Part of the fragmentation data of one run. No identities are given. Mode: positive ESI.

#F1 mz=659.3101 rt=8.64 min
(200.8267,6)
(276.0228,7)
(301.0655,8)
(339.2840,35)
(340.2867,20)
(345.2111,11)
(351.2256,100)
(352.2304,34)
(353.2388,9)
(657.3604,7)

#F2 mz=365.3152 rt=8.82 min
(149.0185,36)
(184.0725,43)
(226.9449,43)
(277.1215,37)
(317.9734,49)
(362.3030,50)
(362.8038,44)
(363.1252,43)
(363.1602,100)
(363.2503,44)

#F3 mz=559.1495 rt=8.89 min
(223.0611,16)
(283.0417,12)
(301.2094,100)
(302.2148,24)
(372.1059,13)
(372.6577,11)
(373.1020,12)
(374.0930,29)
(399.7771,11)
(557.2775,14)

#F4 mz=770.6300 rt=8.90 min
(184.0730,100)
(185.0748,21)
(311.2621,15)
(338.2863,16)
(514.8932,14)
(573.4686,13)
(577.5255,19)
(756.5552,21)
(757.5018,14)
(768.5927,21)

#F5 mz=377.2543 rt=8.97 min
(144.1603,58)
(157.2007,41)
(217.8852,50)
(220.2172,39)
(232.0910,45)
(233.0437,48)
(339.1685,40)
(359.1821,46)
(375.2178,100)
(375.2652,55)

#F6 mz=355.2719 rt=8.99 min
(112.9915,40)
(163.1503,49)
(185.1918,58)
(214.1221,41)
(250.9950,45)
(283.1722,42)
(294.0139,42)
(314.2314,47)
(353.1971,41)
(353.2628,100)

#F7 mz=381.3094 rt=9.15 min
(133.1037,79)
(148.1189,86)
(189.0043,75)
(193.9679,96)
(196.8603,100)
(218.0497,73)
(225.7817,77)
(249.1639,84)
(303.3105,86)
(379.2010,73)

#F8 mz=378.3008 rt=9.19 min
(140.9865,41)
(189.0042,45)
(206.0824,43)
(245.1603,48)
(313.0298,40)
(327.0771,40)
(341.3053,100)
(342.2420,40)
(342.3087,55)
(359.3162,73)

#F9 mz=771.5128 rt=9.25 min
(146.9807,13)
(184.0726,100)
(185.0748,12)
(226.9460,12)
(321.2066,13)
(335.2557,17)
(339.2833,15)
(563.5285,12)
(756.5463,18)
(757.5540,16)

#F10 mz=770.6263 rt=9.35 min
(171.1803,12)
(184.0715,100)
(335.2548,17)
(337.2758,17)
(339.2903,12)
(353.2045,12)
(369.0675,12)
(552.5250,12)
(577.5452,12)
(762.5802,12)

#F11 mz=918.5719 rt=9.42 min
(104.9411,78)
(146.9807,81)
(242.2347,94)
(265.2558,81)
(444.8261,82)
(455.2719,82)
(476.1711,100)
(504.3451,82)
(577.5308,100)
(667.5166,79)

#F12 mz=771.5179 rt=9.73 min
(161.0154,11)
(163.0108,12)
(164.9930,13)
(184.0722,100)
(226.9471,17)
(337.2645,13)
(573.4322,11)
(585.5247,11)
(760.5992,23)
(761.5897,17)

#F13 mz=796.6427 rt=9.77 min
(184.0723,100)
(438.2133,12)
(603.5335,12)
(782.5748,19)
(783.5744,11)
(784.5614,10)
(786.5981,19)
(788.6025,16)
(793.4896,10)
(794.5930,19)

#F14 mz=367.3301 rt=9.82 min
(148.1189,64)
(270.1351,51)
(289.2878,60)
(309.2258,68)
(319.8922,66)
(348.1526,51)
(364.3016,50)
(365.1103,52)
(365.1459,86)
(365.3064,100)

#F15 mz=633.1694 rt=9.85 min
(133.0830,48)
(147.0797,47)
(208.0321,47)
(283.0685,51)
(291.2336,50)
(362.9240,73)
(371.0939,50)
(373.1001,85)
(498.8994,100)
(569.3274,51)

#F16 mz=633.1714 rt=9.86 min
(223.0578,55)
(286.0184,37)
(371.1037,100)
(374.0984,54)
(430.9092,93)
(446.1217,34)
(569.3030,35)
(629.4080,42)
(630.8963,36)
(631.3679,48)

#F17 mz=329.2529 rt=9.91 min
(103.0727,30)
(119.9301,23)
(156.9493,28)
(159.1302,23)
(243.1062,21)
(268.2706,24)
(285.2809,58)
(286.2827,100)
(290.9728,27)
(327.2062,27)

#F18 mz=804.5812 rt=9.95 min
(146.9835,68)
(184.0724,56)
(467.2464,22)
(603.5368,85)
(604.5345,49)
(625.5171,100)
(626.5228,30)
(749.5095,45)
(750.5199,28)
(800.6561,46)

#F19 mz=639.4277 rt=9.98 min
(158.9650,45)
(251.0515,47)
(303.2029,38)
(391.1902,37)
(448.2775,43)
(569.3170,100)
(570.3051,44)
(594.9242,45)
(636.5314,42)
(637.5462,94)

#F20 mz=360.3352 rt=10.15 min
(150.0892,51)
(158.9590,41)
(221.9301,46)
(226.9467,53)
(288.0306,48)
(319.1847,45)
(335.2814,45)
(341.2162,54)
(341.3055,100)
(358.3645,44)

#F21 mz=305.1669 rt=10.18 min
(262.1542,87)
(275.0379,49)
(277.0355,83)
(303.1065,100)

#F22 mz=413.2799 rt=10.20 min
(131.1098,82)
(184.0754,100)
(222.0249,68)
(233.9285,68)
(279.0096,69)
(301.1391,90)
(339.2164,78)
(386.1311,74)
(410.2620,84)
(410.3789,75)

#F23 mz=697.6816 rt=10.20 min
(359.4274,7)
(360.3229,100)
(360.9642,6)
(361.3246,12)
(362.3273,9)
(368.9493,7)
(387.2422,7)
(625.4213,6)
(676.6204,7)
(693.0357,8)

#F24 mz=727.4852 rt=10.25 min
(359.0485,9)
(629.1685,9)
(667.2030,20)
(683.2308,80)
(684.2347,55)
(685.2296,100)
(686.2297,37)
(687.2340,10)
(724.2513,11)
(725.2603,11)

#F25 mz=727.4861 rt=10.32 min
(146.9796,33)
(203.1784,36)
(361.2726,100)
(364.2644,79)
(461.1147,33)
(547.3556,44)
(652.6884,44)
(667.1980,62)
(685.2258,42)
(724.5366,39)

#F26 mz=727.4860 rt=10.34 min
(158.9630,74)
(184.0714,72)
(252.8738,63)
(361.2757,63)
(362.2794,83)
(524.8269,73)
(584.5071,58)
(667.1877,64)
(724.5206,71)
(725.2520,100)

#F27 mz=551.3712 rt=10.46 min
(142.0590,31)
(153.0851,33)
(217.0992,32)
(283.1693,31)
(427.2303,27)
(431.2325,25)
(481.2679,100)
(522.2878,28)
(540.8458,26)
(548.3512,51)

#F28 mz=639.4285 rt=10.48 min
(165.1590,60)
(264.2654,60)
(307.8982,66)
(430.9267,55)
(461.2989,57)
(488.8843,58)
(569.3112,100)
(570.3200,99)
(570.9285,79)
(636.5436,70)

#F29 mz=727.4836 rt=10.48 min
(163.1123,39)
(184.0701,48)
(226.8416,39)
(271.1500,42)
(331.1704,44)
(361.2716,100)
(537.9020,38)
(685.2310,54)
(723.5168,37)
(724.5446,37)

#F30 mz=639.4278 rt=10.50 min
(199.0972,63)
(226.9486,61)
(253.0609,64)
(298.9747,63)
(347.1701,61)
(423.4962,61)
(553.2978,100)
(569.3273,94)
(616.1870,75)
(637.3967,89)

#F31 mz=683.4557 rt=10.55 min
(129.9891,86)
(227.1951,100)
(349.2563,81)
(378.6926,89)
(412.1583,76)
(618.8465,67)
(625.2474,66)
(625.4663,71)
(681.3962,69)
(681.4907,80)

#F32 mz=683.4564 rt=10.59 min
(155.0604,44)
(177.1110,46)
(201.1317,71)
(205.1867,45)
(254.0807,46)
(350.7039,58)
(611.3362,55)
(676.9564,47)
(679.6041,46)
(681.4153,100)

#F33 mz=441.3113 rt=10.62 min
(211.1021,22)
(293.3012,24)
(306.9001,21)
(339.2306,20)
(367.2084,20)
(375.0500,20)
(399.2492,26)
(438.2392,100)
(439.2359,37)
(439.3372,34)

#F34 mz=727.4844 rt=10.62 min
(136.1390,68)
(146.9806,68)
(203.1682,73)
(319.2128,86)
(342.0212,69)
(474.9214,73)
(647.9901,67)
(657.3522,65)
(724.5353,92)
(725.4195,100)

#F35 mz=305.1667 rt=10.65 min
(101.9647,52)
(119.9169,50)
(160.9724,40)
(236.9966,41)
(270.1027,48)
(272.0878,39)
(277.0425,47)
(284.0267,36)
(287.1164,42)
(303.1040,100)

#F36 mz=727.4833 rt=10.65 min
(184.0733,100)
(304.9763,31)
(361.2672,38)
(364.2589,43)
(429.3667,33)
(542.5400,30)
(641.3484,31)
(724.4606,32)
(725.4296,38)
(725.5291,34)

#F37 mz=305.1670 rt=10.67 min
(129.9914,46)
(158.9745,49)
(161.0961,49)
(199.2263,58)
(228.7452,56)
(244.9614,52)
(266.1934,58)
(273.2245,45)
(275.0359,58)
(303.1044,100)

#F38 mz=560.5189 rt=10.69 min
(122.0921,36)
(171.0607,40)
(223.0190,40)
(267.2686,40)
(495.4072,44)
(495.8457,39)
(529.3087,100)
(545.0635,56)
(558.3837,53)
(558.4473,37)

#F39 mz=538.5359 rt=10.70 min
(129.9877,7)
(252.2673,14)
(264.2677,100)
(265.2687,21)
(282.2786,14)
(283.2818,6)
(502.4957,12)
(520.5063,46)
(521.5103,43)
(522.5126,6)

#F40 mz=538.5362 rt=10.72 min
(252.2674,12)
(264.2682,100)
(265.2717,25)
(265.9592,8)
(282.2790,11)
(502.4983,12)
(503.5004,7)
(520.5082,62)
(521.5086,24)
(522.5143,6)

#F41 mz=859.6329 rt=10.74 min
(146.9785,4)
(184.0918,4)
(264.0975,3)
(315.1605,4)
(316.2347,3)
(358.6512,3)
(441.2969,100)
(442.2990,27)
(443.3027,8)
(749.5128,3)

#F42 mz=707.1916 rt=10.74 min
(158.9595,64)
(173.0782,90)
(184.0783,100)
(283.0416,64)
(317.1871,66)
(356.0810,72)
(358.0633,66)
(362.9290,66)
(374.8120,68)
(441.2967,87)

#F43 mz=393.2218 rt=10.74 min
(138.1710,39)
(149.0237,39)
(163.1785,36)
(199.9797,37)
(226.9524,33)
(228.9499,36)
(231.2102,36)
(297.7891,38)
(302.1514,34)
(391.1883,100)

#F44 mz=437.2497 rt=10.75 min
(239.2409,100)
(261.1282,88)
(261.1667,75)
(265.9728,88)
(339.1068,74)
(369.2211,75)
(369.8559,86)
(406.2145,83)
(433.2592,75)
(434.3324,83)

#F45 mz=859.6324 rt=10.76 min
(184.0722,2)
(316.1614,3)
(336.9267,2)
(441.2963,100)
(442.3020,28)
(443.3015,8)

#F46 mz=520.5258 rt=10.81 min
(252.2708,10)
(256.2612,7)
(264.2682,100)
(265.2733,17)
(282.2755,10)
(502.4994,12)
(503.3072,8)
(503.4973,11)
(517.4160,6)
(518.3170,8)

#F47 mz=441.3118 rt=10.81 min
(223.7896,60)
(227.1983,60)
(244.1308,62)
(275.1188,66)
(302.9751,62)
(368.1401,60)
(418.6708,69)
(438.2368,81)
(439.1596,66)
(439.2546,100)

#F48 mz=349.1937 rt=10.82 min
(108.0786,84)
(122.9533,67)
(196.0575,56)
(251.0900,73)
(329.1067,64)
(346.1442,73)
(347.1289,70)
(347.1723,100)

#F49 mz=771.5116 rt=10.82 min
(95.0857,29)
(158.9670,32)
(171.1156,29)
(177.2013,31)
(184.0697,100)
(202.9929,29)
(226.9503,87)
(430.9116,43)
(455.2473,27)
(687.4489,35)

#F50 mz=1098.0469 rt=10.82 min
(216.9351,7)
(556.9025,7)
(560.5021,100)
(561.4961,61)
(562.5092,21)
(687.8559,8)
(734.5717,7)
(756.5500,9)
(804.5518,8)
(1098.0455,15)

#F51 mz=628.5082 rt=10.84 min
(205.1101,5)
(209.1329,5)
(560.5012,100)
(561.2491,5)
(561.5038,45)
(562.5082,11)
(613.2424,5)
(625.3967,5)
(626.4596,6)
(628.5145,5)

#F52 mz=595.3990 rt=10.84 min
(156.0755,46)
(320.8578,39)
(347.1665,41)
(354.8934,54)
(377.1459,44)
(520.5206,44)
(521.3016,47)
(525.2841,100)
(526.8727,39)
(527.2762,42)

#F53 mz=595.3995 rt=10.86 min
(171.0635,73)
(173.0796,100)
(218.9145,61)
(306.1414,88)
(526.3192,61)
(574.9815,64)
(576.4232,62)
(592.2064,70)
(593.1635,67)
(593.8827,62)

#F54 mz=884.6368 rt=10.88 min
(242.0186,49)
(350.2673,78)
(467.3442,69)
(469.2966,92)
(470.3338,74)
(560.5379,85)
(815.5065,69)
(816.5216,100)
(816.5832,61)
(882.5971,89)

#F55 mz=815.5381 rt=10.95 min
(146.9806,23)
(184.0712,100)
(226.9581,18)
(294.0037,9)
(441.2932,13)
(648.5173,9)
(756.5545,10)
(812.5605,9)
(812.6092,25)
(813.6151,18)

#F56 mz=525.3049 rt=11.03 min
(232.1398,77)
(251.0110,84)
(265.9630,72)
(279.8878,76)
(291.2304,71)
(329.1751,75)
(388.8453,87)
(424.2498,71)
(455.3097,100)
(491.3686,69)

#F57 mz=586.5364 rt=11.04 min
(205.1956,56)
(226.9489,89)
(264.2722,55)
(306.2460,63)
(447.9291,64)
(517.2305,57)
(573.3895,68)
(583.3465,100)
(584.3474,81)
(585.0243,82)

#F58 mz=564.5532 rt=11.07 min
(226.9487,13)
(252.2689,16)
(264.2685,100)
(265.2730,15)
(282.2801,13)
(528.5090,20)
(529.5159,11)
(546.5227,82)
(547.5272,46)
(548.5308,12)

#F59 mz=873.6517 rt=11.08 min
(146.9824,31)
(184.0711,20)
(226.9541,14)
(441.2963,84)
(442.3004,13)
(455.3154,100)
(456.3156,26)
(457.3234,14)
(625.5085,19)
(804.5570,13)

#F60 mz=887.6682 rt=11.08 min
(146.9808,8)
(158.9643,5)
(265.9585,7)
(315.1563,6)
(320.0028,5)
(453.3115,5)
(455.3117,100)
(456.3142,28)
(586.5212,6)
(815.4962,11)

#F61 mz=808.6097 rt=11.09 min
(146.9802,41)
(184.0725,100)
(185.0745,13)
(186.0728,10)
(603.5334,15)
(622.4849,12)
(625.5125,23)
(804.5485,15)
(805.5587,16)
(806.5660,14)

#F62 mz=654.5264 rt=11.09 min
(225.1156,11)
(265.2818,17)
(419.2199,10)
(586.5186,100)
(587.5135,73)
(588.5254,14)
(610.0482,14)
(651.2343,16)
(651.4796,11)
(652.6989,13)

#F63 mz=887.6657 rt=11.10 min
(158.9668,15)
(179.0944,12)
(226.9491,11)
(455.3133,100)
(456.3138,74)
(457.3169,34)
(471.2795,13)
(756.5491,13)
(885.3264,18)
(885.6003,12)

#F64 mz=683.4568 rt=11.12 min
(122.1001,82)
(123.0988,59)
(158.9667,49)
(219.0761,38)
(264.2652,45)
(327.2212,38)
(490.9359,49)
(613.3305,100)
(681.3794,40)
(681.4163,47)

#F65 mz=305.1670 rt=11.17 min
(103.0603,30)
(108.9903,32)
(113.0612,39)
(129.0696,41)
(170.9642,27)
(215.8926,30)
(291.1959,28)
(295.7903,29)
(303.1099,81)
(303.1393,100)

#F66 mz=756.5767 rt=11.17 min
(146.9849,19)
(184.0728,100)
(226.9525,23)
(259.2502,14)
(551.5011,19)
(573.4793,18)
(587.5325,13)
(651.5093,13)
(753.5488,18)
(754.5371,14)

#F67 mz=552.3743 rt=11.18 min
(168.0864,42)
(170.0887,41)
(287.1429,48)
(493.2879,44)
(505.4358,43)
(518.3201,51)
(549.3445,91)
(549.3978,55)
(550.6257,100)
(550.7630,40)

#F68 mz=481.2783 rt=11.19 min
(127.1580,18)
(149.0218,18)
(151.1440,18)
(211.1312,18)
(345.0194,18)
(407.2332,19)
(436.3285,18)
(441.2974,100)
(474.2978,23)
(479.2554,18)

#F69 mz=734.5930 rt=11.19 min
(125.0022,10)
(158.9643,7)
(181.0861,7)
(184.0724,100)
(185.0749,10)
(278.7205,9)
(305.0942,7)
(461.2090,7)
(670.6305,7)
(732.5579,27)

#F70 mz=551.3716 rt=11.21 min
(107.1085,73)
(334.9754,76)
(339.0734,76)
(481.2632,96)
(482.2677,100)
(519.3403,83)
(548.3503,100)
(548.8836,76)
(549.3069,87)
(549.6669,76)

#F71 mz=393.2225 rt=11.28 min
(129.9956,71)
(163.0002,100)
(226.9495,84)
(234.1228,85)
(301.7495,88)
(353.1629,72)
(373.0873,78)
(373.9601,78)
(383.1922,74)
(391.1978,99)

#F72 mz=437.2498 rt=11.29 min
(158.9640,98)
(165.0079,86)
(188.9904,73)
(205.1152,76)
(232.1240,100)
(239.1602,70)
(290.1815,79)
(303.1092,74)
(367.1471,79)
(405.4599,71)

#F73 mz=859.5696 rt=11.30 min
(184.0697,31)
(216.9374,32)
(226.9506,100)
(294.9395,69)
(430.9090,51)
(441.3026,63)
(442.2907,33)
(451.2307,34)
(591.4883,34)
(727.4637,39)

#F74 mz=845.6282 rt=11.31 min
(146.9797,73)
(226.9512,64)
(264.1776,48)
(336.9258,49)
(586.4622,57)
(782.5818,54)
(805.5598,48)
(841.5075,91)
(843.5176,100)
(843.6184,52)

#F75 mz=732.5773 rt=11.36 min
(134.1365,9)
(184.0727,100)
(185.0757,10)
(369.2097,11)
(442.9031,13)
(461.2352,10)
(476.1938,10)
(663.4907,18)
(728.4655,25)
(730.5224,12)

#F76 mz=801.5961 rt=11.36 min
(146.9842,72)
(185.0822,61)
(226.9461,100)
(498.8991,68)
(621.4933,79)
(797.5369,67)
(798.6624,64)
(799.4792,59)
(799.4887,94)
(799.6701,68)

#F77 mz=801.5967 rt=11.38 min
(146.9785,74)
(184.0707,95)
(184.9836,70)
(226.9489,100)
(441.3036,95)
(476.8884,70)
(514.4017,71)
(798.6909,98)
(799.4882,99)
(799.6652,100)

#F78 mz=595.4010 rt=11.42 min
(219.1792,45)
(228.1254,48)
(247.2112,50)
(289.1897,51)
(344.2472,45)
(362.9239,49)
(525.2787,77)
(526.2892,60)
(592.4984,100)
(593.4774,48)

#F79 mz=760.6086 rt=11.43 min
(184.0721,82)
(216.9260,12)
(226.9481,23)
(258.1560,15)
(354.8890,20)
(754.5269,14)
(756.5465,27)
(757.4653,17)
(757.5400,100)
(758.5417,55)

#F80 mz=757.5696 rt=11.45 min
(146.9809,35)
(184.0736,100)
(226.9496,24)
(531.3557,22)
(551.4958,25)
(617.5107,20)
(618.5121,29)
(754.5298,51)
(755.4534,50)
(755.5348,64)

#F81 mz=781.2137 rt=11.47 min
(146.9846,24)
(184.0738,100)
(301.0549,16)
(356.0836,16)
(371.1017,30)
(372.0989,35)
(447.1099,22)
(448.1222,19)
(599.4805,19)
(749.4957,16)

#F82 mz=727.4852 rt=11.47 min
(184.0687,41)
(193.1929,43)
(309.1666,43)
(406.3263,46)
(445.3847,52)
(591.4909,100)
(592.4914,58)
(723.4865,59)
(724.5862,65)
(725.4631,66)

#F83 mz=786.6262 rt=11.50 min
(184.0722,100)
(184.1131,7)
(273.0761,7)
(600.5084,6)
(617.5181,9)
(722.5745,7)
(783.1843,36)
(783.5669,12)
(784.1883,25)
(784.5734,8)

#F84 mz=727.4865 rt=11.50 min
(226.9520,41)
(265.9688,42)
(341.3189,41)
(591.4897,49)
(592.4965,100)
(685.4393,52)
(686.4360,62)
(723.5488,53)
(724.5745,52)
(725.4503,45)

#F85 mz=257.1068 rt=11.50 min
(98.9635,95)
(125.0889,67)
(165.0689,73)
(173.1302,67)
(192.9523,72)
(239.1498,87)
(252.0298,80)
(255.0710,73)
(255.1536,88)
(255.2088,100)

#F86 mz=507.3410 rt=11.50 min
(171.0646,61)
(265.2201,75)
(283.1185,62)
(287.2240,61)
(437.2327,86)
(441.2961,100)
(470.3308,86)
(504.7811,62)
(504.8302,61)
(505.3120,63)

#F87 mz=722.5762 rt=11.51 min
(129.9914,30)
(184.0709,100)
(185.0748,41)
(247.2242,35)
(265.9580,30)
(574.3844,31)
(685.4304,42)
(718.5629,47)
(719.5680,37)
(720.4254,36)

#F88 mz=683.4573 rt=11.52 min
(135.1127,9)
(176.1063,9)
(313.2757,9)
(317.2043,10)
(339.2903,11)
(595.3373,9)
(617.4165,9)
(617.5045,100)
(618.5121,25)
(670.9188,10)

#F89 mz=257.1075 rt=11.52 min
(110.1107,66)
(112.1429,94)
(181.0780,61)
(189.0864,77)
(201.1458,75)
(219.8838,78)
(235.0952,91)
(241.1770,81)
(255.1638,98)
(255.2059,100)

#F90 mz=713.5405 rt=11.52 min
(184.0719,31)
(307.9399,16)
(391.8991,16)
(423.9666,16)
(585.3091,17)
(643.5305,16)
(645.5486,16)
(710.4510,16)
(711.4214,100)
(711.9601,21)

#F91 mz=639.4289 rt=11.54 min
(264.2650,57)
(401.2246,61)
(470.3710,64)
(500.9127,57)
(569.3071,64)
(570.3096,58)
(575.3522,58)
(636.9260,60)
(637.4276,63)
(637.6586,100)

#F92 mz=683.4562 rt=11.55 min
(173.0859,14)
(226.9503,10)
(240.0965,12)
(349.3151,13)
(411.1281,11)
(613.3354,19)
(617.5096,100)
(618.5104,62)
(619.5261,13)
(681.4581,13)

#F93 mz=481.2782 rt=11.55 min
(287.0990,16)
(289.1759,15)
(317.1224,17)
(363.3222,14)
(410.2008,18)
(412.1251,15)
(429.3700,15)
(441.2959,100)
(479.2230,18)
(479.3727,18)

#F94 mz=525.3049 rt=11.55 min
(152.0083,51)
(159.1070,52)
(188.1053,56)
(266.2829,54)
(329.1526,56)
(393.1402,65)
(455.2503,57)
(507.4616,59)
(523.2881,52)
(523.4008,100)

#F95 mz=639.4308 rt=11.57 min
(200.0383,50)
(265.9689,100)
(352.8865,56)
(569.3120,98)
(569.4217,53)
(606.3896,56)
(637.3391,74)
(637.3843,55)
(637.4255,53)
(637.4622,53)

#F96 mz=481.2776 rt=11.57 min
(315.1548,22)
(318.0976,24)
(331.1736,23)
(399.7437,23)
(411.7699,21)
(441.2964,100)
(442.2993,49)
(443.2999,30)
(478.5746,23)
(479.2155,22)

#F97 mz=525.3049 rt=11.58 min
(173.0752,59)
(266.2805,79)
(341.2673,61)
(381.3214,65)
(455.7472,57)
(490.8253,63)
(504.5126,50)
(522.3068,100)
(522.5275,60)
(522.5956,66)

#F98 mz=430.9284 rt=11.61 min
(158.9617,27)
(165.0897,16)
(177.0872,11)
(226.9500,100)
(415.2475,21)
(429.1883,13)
(429.2425,19)
(429.2770,26)
(429.3146,39)
(429.3724,20)

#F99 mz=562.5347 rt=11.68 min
(158.9625,33)
(226.9512,100)
(265.1819,33)
(362.9255,68)
(429.3385,35)
(430.9246,49)
(435.4945,39)
(529.3456,35)
(547.3409,33)
(560.5330,34)

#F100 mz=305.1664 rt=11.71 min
(128.9028,31)
(129.0677,36)
(132.9915,39)
(173.2223,29)
(214.0206,35)
(271.2028,37)
(281.2010,31)
(284.3524,32)
(303.1040,100)
(303.1355,65)

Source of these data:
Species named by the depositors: Homo sapiens
Instrument: maXis
Preparation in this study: Samples extracted with ethyl acetate or methanol; analysed by LC-MS/MS on a maXis qTOF instrument.
Clinical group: cystic fibrosis
Extract: methanol
Dataset: Lung cysticFibrosis tandemMS
